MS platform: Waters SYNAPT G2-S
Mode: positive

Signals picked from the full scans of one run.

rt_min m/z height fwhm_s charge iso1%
1.26 126.9986 2.3e2 3 - -
1.26 160.9469 1.8e2 9 - -
1.26 297.8246 8.6e1 9 - -
1.27 210.9318 4.0e2 11 - -
1.27 223.9048 2.2e2 4 - -
1.27 293.8522 1.8e2 10 - -
1.27 320.8709 1.1e2 5 - -
1.28 115.0866 3.7e2 3 - -
1.28 201.8864 3.4e2 9 - -
1.28 131.1169 2.4e2 5 - -
1.28 314.8286 1.1e2 6 - -
1.29 234.9058 4.4e2 6 - -
1.29 213.8858 3.8e2 3 - -
1.29 195.9289 3.4e2 6 - -
1.29 191.9326 2.8e2 5 - -
1.29 137.9627 1.9e2 8 - -
1.29 71.9288 1.6e2 15 - -
1.29 178.1211 1.4e2 4 - -
1.29 149.9064 1.2e2 9 - -
1.29 270.9402 9.1e1 9 - -
1.31 169.9048 6.8e2 24 - -
1.31 161.9786 2.7e2 11 - -
1.31 218.8650 1.1e2 12 - -
1.31 370.8200 9.9e1 9 - -
1.32 197.8997 5.7e2 6 - -
1.32 249.8714 4.5e2 10 - -
1.32 170.9133 1.3e2 17 - -
1.32 197.9253 1.2e2 7 - -
1.33 280.0942 5.4e2 14 - -
1.33 160.9490 1.9e2 6 - -
1.33 125.9846 1.8e2 6 - -
1.33 247.8895 1.8e2 9 - -
1.33 196.9120 1.7e2 11 - -
1.33 187.1249 1.3e2 7 - -
1.33 429.2370 1.2e2 13 - -
1.33 104.0084 9.7e1 6 - -
1.33 620.9738 6.9e1 7 - -
1.34 166.9581 3.3e2 14 - -
1.34 201.9527 2.7e2 4 - -
1.34 138.9635 2.5e2 6 - -
1.34 177.9562 2.3e2 6 - -
1.34 114.9700 1.5e2 8 - -
1.35 98.9603 2.8e2 17 - -
1.35 241.1533 1.9e2 6 - -
1.35 99.9680 1.3e2 11 - -
1.35 115.9617 7.6e1 5 - -
1.38 141.9576 7.1e2 8 - -
1.38 153.9110 3.1e2 9 - -
1.38 194.9304 2.9e2 6 - -
1.38 182.9609 1.4e2 7 - -
1.38 102.0127 1.4e2 10 - -
1.38 179.9885 7.6e1 7 - -
1.39 201.9552 3.1e2 6 - -
1.39 220.8716 1.9e2 9 - -
1.39 275.8777 3.2e2 2 - -
1.39 262.8563 2.9e2 7 - -
1.39 217.8599 2.8e2 8 - -
1.39 161.0953 2.6e2 7 - -
1.39 173.9594 1.3e2 6 - -
1.39 151.8947 7.4e1 5 - -
1.40 140.9597 9.9e1 7 - -
1.40 345.8155 8.8e1 3 - -
1.41 307.8599 2.6e2 5 - -
1.41 170.0951 1.4e2 18 - -
1.42 175.9180 5.6e2 14 - -
1.42 158.9596 2.8e2 26 - -
1.42 270.9491 1.6e2 10 - -
1.42 234.8973 1.3e2 5 - -
1.42 279.8618 1.2e2 14 - -
1.42 334.8299 9.8e1 6 - -
1.43 345.3207 2.6e2 9 - -
1.43 100.9560 2.5e2 4 - -
1.43 312.1283 1.9e2 4 - -
1.43 219.8966 1.7e2 14 - -
1.43 120.9522 1.5e2 11 - -
1.43 165.0543 1.8e2 4 - -
1.43 147.0430 1.7e2 3 - -
1.43 138.9710 1.5e2 4 - -
1.43 136.0606 1.3e2 6 - -
1.45 270.8978 2.9e2 4 - -
1.45 230.8841 1.9e2 5 - -
1.45 123.0435 1.2e2 6 - -
1.46 172.8614 1.4e2 5 - -
1.46 219.0554 1.0e2 9 - -
1.47 118.9201 4.9e2 5 - -
1.47 119.0490 2.9e2 2 - -
1.47 268.9067 2.8e2 4 - -
1.47 345.3156 2.1e2 4 - -
1.47 154.9649 1.7e2 13 - -
1.47 267.0566 1.6e2 4 - -
1.47 188.9353 1.5e2 6 - -
1.47 246.8610 1.3e2 11 - -
1.48 187.9395 1.9e2 5 - -
1.48 325.8567 1.1e2 5 - -
1.49 156.0754 2.1e2 5 - -
1.49 293.8478 1.8e2 8 - -
1.49 215.9343 1.6e2 5 - -
1.49 166.9632 1.2e2 4 - -
1.49 228.9666 1.1e2 6 - -
1.49 100.9314 9.6e1 6 - -
1.49 283.0142 8.3e1 6 - -
1.49 179.9161 6.7e1 5 - -
1.50 197.8978 3.4e2 6 - -
1.50 267.9042 1.1e2 5 - -
1.50 110.9609 9.0e1 6 - -
1.50 265.9150 8.6e1 5 - -
1.50 140.9239 8.6e1 6 - -
1.51 191.9320 3.0e2 5 - -
1.51 275.8855 2.9e2 7 - -
1.51 197.9233 2.3e2 4 - -
1.51 149.9061 2.1e2 7 - -
1.51 211.9624 1.4e2 6 - -
1.52 236.8569 1.9e2 5 - -
1.52 199.1789 1.9e2 7 - -
1.52 150.9133 1.7e2 12 - -
1.52 138.9507 1.2e2 6 - -
1.53 177.9458 1.8e2 13 - -
1.53 140.9584 1.4e2 4 - -
1.53 293.8425 1.1e2 6 - -
1.53 94.9644 1.1e2 8 - -
1.54 247.8818 2.9e2 9 - -
1.54 193.9172 1.7e2 9 - -
1.54 167.9725 1.3e2 4 - -
1.54 294.8297 9.9e1 4 - -
1.54 214.9144 8.4e1 3 - -
1.54 121.0638 6.3e2 4 - -
1.54 118.0852 3.7e2 2 - -
1.54 241.8829 3.6e2 4 - -
1.54 236.9370 3.4e2 6 - -
1.54 138.9709 1.9e2 4 - -
1.54 99.9684 1.5e2 7 - -
1.54 230.8782 1.4e2 6 - -
1.55 288.8247 1.6e2 3 - -
1.56 104.0081 1.6e2 8 - -
1.56 93.0696 1.3e2 3 - -
1.56 191.9151 9.3e1 7 - -
1.56 139.9620 6.6e1 3 - -
1.57 249.8691 2.5e2 5 - -
1.57 181.9849 2.0e2 10 - -
1.58 156.9800 3.2e2 4 - -
1.58 250.8713 2.0e2 6 - -
1.58 138.9660 2.0e2 4 - -
1.58 308.0786 1.5e2 4 - -
1.58 84.0439 8.9e1 5 - -
1.58 200.8546 8.5e1 4 - -
1.59 355.0716 4.1e2 10 - -
1.59 210.9316 4.0e2 9 - -
1.59 613.1578 2.2e2 4 - -
1.59 95.9731 1.6e2 14 - -
1.59 236.8532 1.6e2 8 - -
1.59 293.8507 1.2e2 8 - -
1.59 214.8869 1.2e2 4 - -
1.60 308.0880 2.8e2 9 - -
1.60 183.0412 2.2e2 4 - -
1.60 279.8630 1.8e2 13 - -
1.60 172.8606 1.6e2 4 - -
1.60 188.9373 1.3e2 10 - -
1.60 219.0556 1.3e2 8 - -
1.60 273.8913 1.1e2 6 - -
1.61 307.0822 5.7e2 7 2 62
1.61 291.1015 2.9e2 5 - -
1.61 307.8607 2.2e2 3 - -
1.61 194.9519 1.2e2 11 - -
1.61 234.8602 1.2e2 5 - -
1.61 110.9755 1.0e2 4 - -
1.62 484.1125 4.6e2 6 - -
1.62 194.1167 3.0e2 12 - -
1.62 327.8476 1.7e2 5 - -
1.62 71.9289 1.6e2 5 - -
1.62 326.0545 1.4e2 4 - -
1.62 102.0131 1.0e2 7 - -
1.63 298.5666 2.9e2 5 - -
1.63 177.1252 2.2e2 5 - -
1.63 138.9632 2.0e2 6 - -
1.63 411.0765 1.2e2 9 - -
1.64 275.8761 3.2e2 8 - -
1.64 192.9322 1.7e2 6 - -
1.64 538.1254 1.4e2 3 - -
1.64 290.8567 1.2e2 4 - -
1.65 130.0482 6.0e2 2 - -
1.65 381.0437 2.0e2 4 - -
1.65 168.9543 1.2e2 4 - -
1.65 108.9601 9.2e1 8 - -
1.66 201.9553 4.3e2 3 - -
1.66 236.8551 2.4e2 4 - -
1.66 111.9678 1.8e2 4 - -
1.66 250.8958 9.5e1 12 - -
1.66 331.8323 7.2e1 4 - -
1.66 110.0082 7.2e1 4 - -
1.67 149.0221 2.1e2 4 - -
1.67 158.9511 1.4e2 5 - -
1.68 201.8862 5.4e2 4 - -
1.68 183.0395 2.4e2 4 - -
1.68 145.9279 1.4e2 5 - -
1.68 409.0796 1.0e2 5 - -
1.69 218.9264 4.5e2 19 - -
1.69 152.9030 4.0e2 6 - -
1.69 142.0505 2.3e2 2 - -
1.69 236.8441 1.4e2 14 - -
1.70 234.9061 2.7e2 11 - -
